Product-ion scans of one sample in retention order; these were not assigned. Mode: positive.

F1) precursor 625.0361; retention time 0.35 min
331.9544:22
393.9701:34
415.9744:21
455.9871:26
475.9941:29
477.9895:53
540.0065:159
541.0109:29
558.0150:39
622.0286:999
623.0322:325

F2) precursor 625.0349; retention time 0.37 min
331.9543:20
393.9707:34
413.9760:22
415.9736:22
455.9870:28
475.9949:41
477.9882:62
540.0050:140
541.0081:44
558.0181:58
622.0287:999
623.0319:360

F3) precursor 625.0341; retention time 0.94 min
289.9420:21
331.9533:26
393.9682:39
413.9806:20
455.9862:32
475.9956:41
477.9901:58
540.0051:142
541.0079:33
558.0169:51
622.0287:999
623.0319:312

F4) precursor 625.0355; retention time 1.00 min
393.9702:27
413.9774:24
415.9755:25
455.9883:34
475.9927:28
477.9884:55
540.0063:129
541.0071:33
558.0162:40
622.0284:999
623.0321:320

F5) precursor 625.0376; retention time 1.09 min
331.9528:29
393.9719:33
413.9772:29
455.9891:31
475.9927:32
477.9871:58
540.0081:154
541.0060:30
558.0170:40
622.0289:999
623.0320:330

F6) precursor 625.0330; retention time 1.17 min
393.9715:35
455.9880:27
475.9920:39
477.9904:51
540.0062:140
541.0074:35
558.0173:42
622.0291:999
623.0318:308

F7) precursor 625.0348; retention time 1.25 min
331.9537:22
393.9717:42
413.9805:22
415.9731:22
455.9870:31
475.9939:40
477.9892:68
540.0059:140
541.0095:42
558.0182:49
622.0291:999
623.0322:339

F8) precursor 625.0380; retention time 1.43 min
331.9528:21
393.9696:44
455.9874:34
475.9911:36
477.9899:65
540.0068:124
541.0076:33
558.0169:48
622.0287:999
623.0309:338

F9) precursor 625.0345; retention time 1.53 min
393.9712:43
413.9750:28
415.9718:24
455.9883:30
475.9940:43
477.9884:60
540.0065:148
541.0099:34
558.0148:53
622.0286:999
623.0310:310

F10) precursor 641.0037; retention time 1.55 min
430.2221:383
444.9909:388
458.9923:471
469.0002:471
489.6827:392
550.9631:378
574.9557:439
602.0131:999

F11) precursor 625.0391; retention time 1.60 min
393.9707:37
413.9772:29
415.9689:22
455.9879:33
475.9929:34
477.9899:59
540.0051:138
541.0092:43
558.0176:47
622.0288:999
623.0314:372

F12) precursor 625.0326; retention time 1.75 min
393.9692:34
413.9775:29
415.9712:23
455.9854:28
475.9942:38
477.9894:63
540.0065:128
541.0098:40
558.0179:39
622.0291:999
623.0312:326

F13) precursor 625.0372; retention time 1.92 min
289.9435:25
393.9683:32
413.9773:26
455.9872:31
475.9945:33
477.9884:71
540.0051:143
541.0084:46
558.0157:52
622.0286:999
623.0311:383

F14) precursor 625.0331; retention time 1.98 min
331.9518:21
393.9699:38
455.9857:25
475.9906:20
477.9897:53
540.0066:153
541.0087:32
558.0177:48
622.0286:999
623.0317:291

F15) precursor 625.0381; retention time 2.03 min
289.9412:20
331.9522:21
393.9729:43
413.9753:30
415.9724:28
455.9888:26
475.9932:29
477.9899:53
540.0073:145
541.0112:40
558.0166:35
622.0291:999
623.0319:358

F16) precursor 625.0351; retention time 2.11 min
331.9527:22
393.9689:43
413.9768:21
455.9909:32
475.9950:34
477.9880:51
540.0054:150
541.0065:42
558.0151:58
622.0288:999
623.0322:348

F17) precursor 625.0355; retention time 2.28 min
331.9521:27
393.9686:35
415.9710:20
455.9877:30
475.9915:36
477.9890:55
540.0062:128
541.0092:33
558.0182:46
622.0294:999
623.0319:318

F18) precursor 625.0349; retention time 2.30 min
331.9531:24
393.9728:26
413.9784:24
455.9893:25
475.9929:34
477.9894:71
540.0081:124
541.0079:32
558.0161:46
622.0292:999
623.0323:334

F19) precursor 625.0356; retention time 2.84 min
331.9532:23
393.9697:30
413.9759:27
415.9712:20
455.9868:25
475.9930:38
477.9900:58
540.0064:141
541.0106:31
558.0162:45
622.0287:999
623.0317:312

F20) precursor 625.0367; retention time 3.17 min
351.9573:21
393.9715:37
413.9752:31
455.9868:38
475.9908:41
477.9879:70
540.0076:128
541.0082:42
558.0164:51
622.0283:999
623.0308:338

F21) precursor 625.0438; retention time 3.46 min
393.9708:30
413.9759:30
455.9862:34
475.9911:39
477.9875:68
540.0067:137
541.0088:36
558.0179:52
622.0284:999
623.0320:385

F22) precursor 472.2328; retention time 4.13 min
139.0534:21
169.0494:26
182.0938:161
183.1012:999
184.1038:119

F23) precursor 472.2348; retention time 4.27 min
100.9852:57
182.0950:202
183.1029:999
184.1078:176
185.1078:38
238.9361:29
241.9171:30
244.9036:35
258.9532:30
282.9326:45
302.8993:33
327.0556:34
352.9880:30
353.9218:37
354.9724:38
357.8280:29
369.0470:35
375.2495:30
397.1786:32
400.2372:46
432.0982:31

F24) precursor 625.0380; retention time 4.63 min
331.9565:28
393.9699:31
413.9778:27
455.9858:41
475.9915:39
477.9877:47
540.0052:141
541.0129:35
558.0148:47
622.0284:999
623.0325:357

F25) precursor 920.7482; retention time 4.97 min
86.0947:580
110.0670:738
114.0821:610
120.0792:605
173.1362:586
181.0470:566
187.1438:605
233.1694:782
238.1306:605
243.1353:659
282.1816:768
284.1187:620
304.1221:650
310.1074:586
315.1737:576
412.1880:812
436.2278:576
587.8027:580
606.3249:645
713.8703:669
748.7860:659
855.7717:999

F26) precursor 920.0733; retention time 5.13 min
86.0946:383
120.0774:460
129.1020:463
136.0758:999
173.0973:619
195.0534:396
215.1057:386
227.1765:460
235.1083:600
244.1322:485
258.1213:405
313.1555:485
353.1959:434
415.2033:412
558.9103:421
614.2571:405
688.7386:393
697.3766:386
760.1830:472
822.0095:444
878.3452:402
901.4573:405

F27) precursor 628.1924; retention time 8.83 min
167.0567:144
207.0300:214
223.0639:390
224.0710:192
225.0428:522
226.0426:209
266.9984:188
268.9818:141
281.0480:204
285.0128:483
299.0609:999
300.0628:322
301.0595:271
303.0191:201
341.0268:205
355.0731:975
356.0645:306
357.0662:137
359.0253:231
371.0980:307
373.0817:143
429.0918:224

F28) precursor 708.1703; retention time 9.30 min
125.0009:62
152.9923:42
167.0540:86
171.9262:43
184.0722:999
224.0685:67
227.0382:45
263.9963:42
268.9942:41
281.9231:44
299.0687:141
301.0578:50
310.2062:51
328.0575:60
341.0166:45
358.0768:47
360.0294:82
361.0325:79
374.1007:68
390.9843:42
432.0885:43
708.1687:543

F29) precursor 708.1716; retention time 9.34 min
100.0770:52
124.9999:138
132.9836:55
184.0726:999
184.1349:60
184.8930:52
185.0762:98
224.0574:61
233.9607:65
262.9630:60
264.2602:53
297.1360:83
301.0524:84
313.2754:130
328.9207:69
357.0648:69
366.1349:52
418.7160:57
451.3487:71
570.7550:57
686.6093:59
708.1652:384

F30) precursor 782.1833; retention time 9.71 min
139.0478:67
167.0547:78
177.0698:83
225.0578:177
226.0438:85
285.0162:87
288.0188:76
299.0638:90
300.0658:90
304.0263:68
355.0782:113
356.0675:95
357.0236:78
357.0690:105
358.0637:131
359.0249:90
360.0289:68
362.0287:87
373.1012:130
374.0920:106
417.0413:70
782.1861:999

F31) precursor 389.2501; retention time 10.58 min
134.1035:55
137.0392:50
170.9637:77
203.0410:60
221.0378:62
348.1561:51
387.2344:142
387.2672:129
389.2495:999

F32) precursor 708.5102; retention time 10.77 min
193.0807:50
216.9168:48
254.8236:58
258.8182:67
342.9960:63
355.0741:68
383.1425:51
401.1843:53
439.1984:99
481.0416:49
485.2988:48
495.2708:600
496.2714:282
496.4095:51
551.3315:999
552.3312:387
607.3896:629
608.3954:469
663.4557:218
664.4617:330
665.4767:61
705.5208:50

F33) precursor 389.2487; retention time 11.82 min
135.0028:70
220.1421:70
250.1589:59
328.1559:62
331.1819:48
352.1597:51
387.2332:112
387.2721:258
389.2523:999

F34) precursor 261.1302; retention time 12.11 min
94.0679:68
109.0831:59
117.9774:52
136.0890:111
148.0193:54
160.0810:69
163.0557:60
166.0941:53
174.1282:69
176.1156:62
189.0901:120
190.1087:58
191.0620:47
204.1104:61
204.1327:54
204.1499:66
214.0952:55
218.1127:51
220.1353:48
230.1391:60
235.1188:59
261.1302:999

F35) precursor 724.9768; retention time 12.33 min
582.0152:85
602.0192:59
606.7655:20
619.9348:25
637.9573:41
638.9529:23
663.9402:39
665.9369:27
681.9517:192
683.9504:226
684.9503:43
685.9515:64
701.9602:999
702.9611:126
703.9587:358
704.9591:43
711.9562:152
713.9591:69
724.9822:49

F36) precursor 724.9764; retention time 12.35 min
524.7178:25
560.9991:34
582.0116:116
599.9357:34
602.0263:101
637.9535:48
639.9454:25
643.9387:36
663.9508:40
665.9291:35
681.9565:168
682.9572:59
683.9486:221
685.9512:104
701.9622:999
702.9597:142
703.9583:415
711.9614:99
712.9735:46
713.9428:50
714.0167:27
724.9775:39

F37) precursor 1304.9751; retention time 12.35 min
602.0159:24
637.9558:22
681.9550:30
683.9542:146
684.9557:38
685.9440:66
701.9611:999
702.9626:99
703.9578:377
704.9595:52
711.9556:86
712.9543:24
713.9568:24
1304.9758:156

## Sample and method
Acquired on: impact
Run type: blank
Method: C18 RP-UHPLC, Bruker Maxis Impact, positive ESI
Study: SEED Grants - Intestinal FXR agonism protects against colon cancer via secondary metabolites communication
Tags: SEED Grants, Mouse, GNPS, Metabolomics
Repository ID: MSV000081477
